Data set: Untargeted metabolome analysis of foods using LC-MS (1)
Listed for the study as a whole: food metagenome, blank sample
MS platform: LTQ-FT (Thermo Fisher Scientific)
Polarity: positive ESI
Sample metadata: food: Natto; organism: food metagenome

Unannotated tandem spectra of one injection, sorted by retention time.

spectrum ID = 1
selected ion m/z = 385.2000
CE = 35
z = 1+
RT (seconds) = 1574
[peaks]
156.876,4
172.968,9
185.055,4
198.948,4
213.128,6
219.989,31
221.068,4
221.965,8
225.074,7
253.149,25
270.247,26
272.300,4
273.171,4
282.303,3
288.249,11
292.926,8
328.099,10
339.044,38
340.107,7
341.315,4
342.769,5
359.348,10
367.206,100
368.386,29
370.428,7
375.954,56
377.045,14
379.143,6

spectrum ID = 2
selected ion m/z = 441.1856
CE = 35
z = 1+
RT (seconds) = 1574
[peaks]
197.010,10
211.014,6
215.066,8
223.036,7
244.036,50
276.070,100
277.299,14
288.038,6
293.874,9
312.243,7
324.147,9
326.175,10
327.099,12
329.278,10
336.058,6
342.365,8
343.279,12
365.439,6
388.285,6
395.075,8
405.122,9
407.067,17
414.494,6
422.073,10
423.223,42
424.522,50
425.307,17
433.427,7

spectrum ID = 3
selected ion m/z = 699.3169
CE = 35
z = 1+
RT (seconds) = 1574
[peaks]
426.222,14
436.229,16
439.503,17
457.478,12
466.429,11
469.108,12
470.817,15
473.275,15
481.148,30
482.378,14
485.367,14
534.202,11
534.809,20
553.023,11
567.649,24
568.538,15
577.433,12
578.285,28
583.531,19
592.516,34
635.473,13
663.576,24
667.600,11
680.683,64
681.721,100
682.660,32
684.278,18
690.080,47

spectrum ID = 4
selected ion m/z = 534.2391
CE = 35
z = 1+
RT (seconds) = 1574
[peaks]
245.083,7
346.118,3
347.250,2
364.140,4
387.201,2
415.157,33
416.174,15
498.271,2
516.278,100
517.271,52

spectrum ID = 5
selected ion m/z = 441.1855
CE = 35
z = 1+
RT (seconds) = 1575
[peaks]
230.057,8
244.178,55
245.236,7
268.037,9
276.064,100
277.182,17
283.777,6
325.305,14
326.279,6
327.232,7
329.037,12
336.193,9
341.360,5
342.682,6
343.328,15
348.824,16
380.100,6
389.000,11
405.243,5
407.343,8
408.336,7
418.671,6
423.385,27
424.208,13
425.369,23
429.805,18
432.842,35
433.772,13

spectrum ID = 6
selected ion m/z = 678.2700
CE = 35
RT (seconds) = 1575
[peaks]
217.090,2
247.095,17
331.221,4
348.211,2
397.128,5
414.199,24
415.182,15
416.349,2
432.218,100
435.248,8
436.287,5
463.087,3
529.248,3
562.378,2
563.514,3
634.310,2
642.281,4
643.335,3
659.404,8
660.339,43
661.386,4

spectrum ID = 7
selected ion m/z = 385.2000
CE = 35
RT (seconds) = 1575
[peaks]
157.153,13
185.187,13
204.155,10
211.113,10
213.207,8
220.056,25
222.037,11
252.113,14
253.135,62
256.716,7
270.174,34
272.152,21
286.319,16
288.122,14
296.181,24
300.353,18
313.700,22
324.381,8
339.134,45
341.374,11
349.149,22
353.723,14
356.383,16
366.418,8
367.252,98
368.354,76
376.288,100
377.426,7

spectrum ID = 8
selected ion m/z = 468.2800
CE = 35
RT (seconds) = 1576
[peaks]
172.953,4
270.206,100
287.222,6
310.255,9
348.990,2
408.275,6
428.382,6
450.259,10
451.333,8
455.791,26
459.560,11

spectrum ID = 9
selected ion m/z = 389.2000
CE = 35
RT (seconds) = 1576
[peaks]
131.968,4
239.983,7
242.048,3
258.105,5
353.367,2
354.169,3
371.247,100
372.174,38
380.460,2

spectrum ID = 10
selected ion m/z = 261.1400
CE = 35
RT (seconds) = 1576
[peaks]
243.116,100
244.141,2

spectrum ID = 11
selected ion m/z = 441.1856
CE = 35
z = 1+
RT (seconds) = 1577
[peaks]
140.039,6
166.182,9
174.837,13
186.141,6
212.105,11
213.138,9
215.217,10
219.184,6
230.278,7
243.023,11
244.199,78
268.070,9
276.037,100
277.115,26
309.712,10
311.251,10
328.064,9
335.270,9
341.047,9
342.308,12
343.213,14
364.297,9
398.358,6
400.408,8
407.386,12
422.864,26
425.453,39
433.482,16

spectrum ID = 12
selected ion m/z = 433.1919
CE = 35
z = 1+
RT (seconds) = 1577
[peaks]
228.988,2
247.024,16
251.082,4
284.121,21
302.220,21
319.320,2
327.176,7
343.127,2
369.178,43
387.251,7
397.158,62
414.509,21
415.188,100
421.022,2

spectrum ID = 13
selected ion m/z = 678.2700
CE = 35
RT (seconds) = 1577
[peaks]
247.129,18
313.219,2
331.024,4
348.253,3
396.106,2
397.270,4
414.212,21
415.208,15
416.320,2
432.273,100
435.315,6
511.385,2
529.385,4
563.117,3
634.435,3
642.595,4
643.393,3
659.437,10
660.352,45
661.331,7
668.707,2

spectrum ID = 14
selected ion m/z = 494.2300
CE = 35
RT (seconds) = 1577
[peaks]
199.249,8
219.068,54
234.211,9
251.088,15
276.132,44
279.191,12
293.956,11
295.277,8
310.081,15
329.152,41
330.159,19
347.737,8
348.413,8
362.287,9
363.355,13
379.350,16
386.926,8
439.996,9
441.034,9
449.355,27
450.363,13
472.002,9
475.409,100
476.386,93
477.460,27
481.255,8
484.500,39
485.501,43

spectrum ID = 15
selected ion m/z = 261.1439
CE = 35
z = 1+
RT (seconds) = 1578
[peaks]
147.890,2
243.073,100
244.128,2

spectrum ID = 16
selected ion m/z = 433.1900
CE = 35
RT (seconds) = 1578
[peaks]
131.876,3
213.942,3
229.109,3
247.168,20
251.161,6
284.080,22
302.207,23
317.149,2
319.254,3
320.229,3
327.143,9
369.068,47
387.385,7
397.045,77
414.426,31
415.183,100

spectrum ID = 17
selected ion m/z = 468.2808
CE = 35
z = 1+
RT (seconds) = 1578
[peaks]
173.077,3
270.214,100
287.276,4
310.121,10
428.296,4
450.222,12
455.844,10
458.727,3

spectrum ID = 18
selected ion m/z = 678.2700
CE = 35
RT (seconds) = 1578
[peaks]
217.081,3
247.158,12
331.153,5
348.244,3
370.248,2
397.302,3
414.207,23
415.227,15
416.410,3
432.209,100
435.238,8
462.682,2
463.323,2
511.308,2
529.300,5
634.415,2
642.138,5
643.442,5
659.464,13
660.322,44
661.382,6

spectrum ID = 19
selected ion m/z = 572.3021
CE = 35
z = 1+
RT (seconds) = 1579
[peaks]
234.127,2
313.240,3
331.167,100
332.282,11
554.363,53
555.345,27
556.311,3

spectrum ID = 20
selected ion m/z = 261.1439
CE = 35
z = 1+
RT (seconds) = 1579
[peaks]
148.119,3
243.061,100

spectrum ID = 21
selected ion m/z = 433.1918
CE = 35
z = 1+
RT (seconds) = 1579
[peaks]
131.998,2
214.071,2
229.118,2
247.132,16
251.168,6
284.129,21
302.168,21
313.351,2
319.068,3
320.286,2
327.221,8
328.128,3
362.077,4
369.118,42
387.174,8
397.063,64
414.438,35
415.167,100
423.416,5
424.355,2

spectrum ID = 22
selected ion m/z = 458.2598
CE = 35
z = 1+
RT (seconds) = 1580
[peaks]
169.039,7
187.129,100
254.031,5
258.181,82
335.145,2
343.251,3
344.318,17
345.394,3
359.325,3
368.660,4
369.302,11
383.181,2
401.001,2
402.165,3
412.105,3
414.496,2
422.332,3
423.425,3
428.349,4
430.137,2
439.446,6
440.297,29
441.337,9
449.466,3

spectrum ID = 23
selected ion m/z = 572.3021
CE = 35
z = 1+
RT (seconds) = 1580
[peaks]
313.195,3
331.201,100
332.272,15
554.384,59
555.357,28
556.402,3

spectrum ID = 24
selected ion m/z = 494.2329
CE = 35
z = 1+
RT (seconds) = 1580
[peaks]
185.013,10
244.292,11
272.332,8
286.336,7
295.198,10
319.139,8
329.245,44
330.038,9
348.195,30
362.096,29
372.808,24
375.246,9
379.283,56
420.098,9
421.256,9
435.323,9
437.056,17
438.421,12
449.682,38
458.387,8
459.294,16
461.776,11
475.409,70
476.399,100
477.371,19
484.916,25
485.555,24
488.462,13

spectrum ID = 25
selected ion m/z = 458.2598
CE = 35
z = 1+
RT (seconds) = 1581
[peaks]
168.909,5
187.060,100
228.221,2
245.175,3
253.883,4
258.154,86
312.321,2
326.084,2
335.159,2
336.025,3
343.075,2
344.326,17
369.168,10
422.514,2
436.141,2
439.437,6
440.352,19
441.296,6
449.398,7
450.400,2

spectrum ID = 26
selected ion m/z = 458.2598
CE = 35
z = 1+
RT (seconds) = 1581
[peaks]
169.033,2
187.072,48
188.112,4
245.110,100
247.029,3
258.121,30
259.208,5
269.180,2
327.224,2
342.249,4
369.152,4
423.406,2
440.286,10
441.280,20

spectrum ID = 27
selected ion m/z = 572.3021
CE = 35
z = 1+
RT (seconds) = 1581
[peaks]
234.215,2
313.274,2
331.232,100
332.294,14
554.348,55
555.361,27
556.322,3

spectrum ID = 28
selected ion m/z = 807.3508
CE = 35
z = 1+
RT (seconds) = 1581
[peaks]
247.057,6
332.246,5
345.351,16
348.197,8
397.309,4
415.056,10
433.247,10
442.122,9
445.354,4
460.391,29
499.329,5
517.489,4
525.290,8
543.421,27
560.306,9
561.286,35
563.256,4
578.320,8
643.381,5
661.254,15
676.421,4
679.358,55
745.586,7
763.353,12
771.478,9
788.628,12
789.427,100
790.535,13

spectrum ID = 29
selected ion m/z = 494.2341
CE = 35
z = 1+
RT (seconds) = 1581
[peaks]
219.004,70
234.168,9
243.993,10
248.227,11
251.255,7
268.772,8
276.153,64
278.915,6
281.178,6
310.178,19
319.191,7
328.756,9
346.297,9
348.175,11
362.253,8
379.263,29
421.654,13
423.189,8
440.195,10
449.337,14
457.191,7
458.284,20
459.124,9
475.377,66
476.265,100
477.255,25
484.682,58
485.674,22

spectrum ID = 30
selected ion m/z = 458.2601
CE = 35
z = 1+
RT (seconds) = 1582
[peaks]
168.952,4
187.022,100
245.228,3
254.052,5
258.089,72
335.671,3
343.181,2
344.409,7
359.189,3
369.168,8
440.202,29
441.311,4
448.740,3

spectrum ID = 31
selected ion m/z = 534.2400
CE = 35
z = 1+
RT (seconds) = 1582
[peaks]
245.119,7
346.242,4
364.211,5
376.855,2
387.041,2
397.160,2
415.154,36
441.427,3
498.345,4
516.164,100
517.162,2
524.462,3

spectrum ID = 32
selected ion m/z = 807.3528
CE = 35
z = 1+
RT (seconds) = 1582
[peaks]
247.137,6
283.090,3
327.321,5
345.265,15
397.330,4
398.200,4
433.146,7
442.259,5
460.259,30
499.494,5
517.364,5
525.483,8
542.814,4
543.418,32
560.316,14
561.325,38
562.185,4
578.325,8
640.440,3
643.343,4
661.214,19
679.435,61
692.067,5
763.382,13
771.384,8
788.478,10
789.412,100
790.501,17

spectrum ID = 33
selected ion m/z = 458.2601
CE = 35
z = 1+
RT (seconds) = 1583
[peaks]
168.942,4
187.050,100
188.120,8
245.196,86
247.114,3
254.094,2
258.094,74
259.234,6
272.132,2
313.145,2
327.280,3
342.277,6
343.258,3
359.093,2
369.193,9
423.405,3
424.384,3
440.297,20
441.253,21
442.246,4
449.550,4
450.485,3

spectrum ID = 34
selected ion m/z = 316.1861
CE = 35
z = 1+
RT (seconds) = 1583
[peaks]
183.031,20
185.114,3
203.094,64
210.998,100
227.060,3
229.115,12
298.204,81
299.262,2
307.000,10
307.985,3

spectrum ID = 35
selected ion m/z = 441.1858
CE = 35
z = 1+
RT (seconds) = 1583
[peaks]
167.955,2
186.040,3
276.038,100

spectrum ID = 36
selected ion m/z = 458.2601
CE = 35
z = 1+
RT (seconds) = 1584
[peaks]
168.969,2
187.069,64
188.138,7
245.128,100
253.964,3
258.118,45
259.216,7
313.184,2
327.239,2
344.376,4
345.323,2
369.162,6
415.355,2
424.281,2
440.264,12
441.300,18
442.324,3
450.213,4

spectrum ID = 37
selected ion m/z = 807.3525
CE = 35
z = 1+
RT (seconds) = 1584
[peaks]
247.230,8
345.211,16
348.238,6
397.265,5
415.300,5
424.330,5
433.254,9
442.222,8
460.338,28
525.355,12
543.327,25
544.223,3
560.274,11
561.351,34
563.337,5
578.116,7
643.404,10
660.466,5
661.351,11
676.417,4
679.293,60
745.455,5
763.505,10
771.449,10
772.472,4
788.558,13
789.446,100
790.365,19

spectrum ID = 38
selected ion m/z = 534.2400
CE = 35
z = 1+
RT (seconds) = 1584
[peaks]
245.148,5
346.251,4
364.191,4
376.972,7
387.196,3
402.255,2
415.161,32
432.381,9
441.410,3
498.309,4
516.160,100
517.311,3
524.521,5

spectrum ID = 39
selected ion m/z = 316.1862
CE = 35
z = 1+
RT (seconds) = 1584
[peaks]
183.029,19
203.064,70
211.060,100
229.158,10
298.177,76
306.856,7
307.734,3

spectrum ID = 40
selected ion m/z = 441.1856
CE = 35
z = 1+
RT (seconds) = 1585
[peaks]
167.881,2
186.050,4
276.051,100

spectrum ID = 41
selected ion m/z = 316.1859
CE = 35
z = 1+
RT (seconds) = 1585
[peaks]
183.109,18
185.144,2
203.073,62
211.101,100
229.122,6
298.174,73

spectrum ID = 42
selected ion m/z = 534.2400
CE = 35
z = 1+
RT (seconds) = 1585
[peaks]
245.135,9
346.229,4
363.998,4
368.003,2
376.927,5
387.192,3
397.221,4
401.328,3
402.316,3
415.196,31
441.330,3
459.875,3
498.467,3
516.182,100
517.219,3
524.772,5

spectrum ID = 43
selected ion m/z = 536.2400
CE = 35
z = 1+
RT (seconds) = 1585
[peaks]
197.015,7
243.076,41
247.036,3
261.147,100
371.305,6
387.287,5
389.298,6
401.951,4
403.411,4
404.337,5
415.123,6
416.255,9
417.332,8
421.229,5
422.178,3
435.806,4
458.420,4
461.155,6
492.890,13
499.814,6
508.312,3
514.398,5
516.654,5
517.350,45
518.292,69
519.353,17
526.820,16
527.859,3

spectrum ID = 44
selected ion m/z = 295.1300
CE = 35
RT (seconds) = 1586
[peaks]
101.854,2
119.963,91
129.879,11
147.922,100
218.922,3
219.900,6
249.138,18
260.052,13
272.108,4
277.107,87
285.898,15

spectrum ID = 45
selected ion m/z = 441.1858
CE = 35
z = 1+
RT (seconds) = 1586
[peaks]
185.980,4
276.041,100

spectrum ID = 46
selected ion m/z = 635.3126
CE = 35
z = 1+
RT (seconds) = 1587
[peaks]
321.286,2
358.372,3
391.338,3
392.333,4
418.264,17
435.351,8
436.331,3
454.282,15
472.386,26
506.351,88
536.164,2
599.196,2
617.354,100
618.386,13

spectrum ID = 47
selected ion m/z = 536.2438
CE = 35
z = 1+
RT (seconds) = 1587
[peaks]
243.050,10
258.154,4
261.113,17
294.244,4
388.307,4
403.407,4
415.146,4
416.064,17
417.063,6
421.428,6
436.321,4
443.761,4
451.167,4
461.208,4
484.058,6
491.068,6
492.752,14
493.787,6
499.250,7
499.980,12
501.340,4
502.442,4
517.266,100
518.348,53
519.298,18
521.257,4
526.579,20
527.396,8

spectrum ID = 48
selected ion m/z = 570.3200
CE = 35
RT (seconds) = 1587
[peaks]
226.186,5
341.284,3
358.190,100
551.398,5
552.316,7
553.291,4

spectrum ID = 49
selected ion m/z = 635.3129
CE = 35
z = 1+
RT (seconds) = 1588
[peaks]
244.261,2
321.258,3
343.246,3
358.033,3
391.230,5
392.266,4
418.324,22
435.332,7
436.418,4
454.380,14
472.375,23
489.346,2
506.383,100
598.896,2
616.775,7
617.423,91
618.360,16

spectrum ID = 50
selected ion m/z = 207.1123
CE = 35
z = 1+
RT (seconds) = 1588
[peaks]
120.074,32
153.052,61
163.815,48
164.803,58
190.072,100

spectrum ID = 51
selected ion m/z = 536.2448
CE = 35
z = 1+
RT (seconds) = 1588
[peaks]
243.063,6
261.301,12
276.145,6
369.347,6
388.983,22
403.313,8
408.310,8
416.154,14
417.341,13
421.285,22
450.552,10
474.535,6
482.308,6
490.150,7
491.197,8
492.706,13
499.532,17
500.395,13
501.235,9
514.078,11
517.295,100
518.263,78
519.379,28
523.455,9
526.289,10
527.036,42
527.888,7
529.600,10
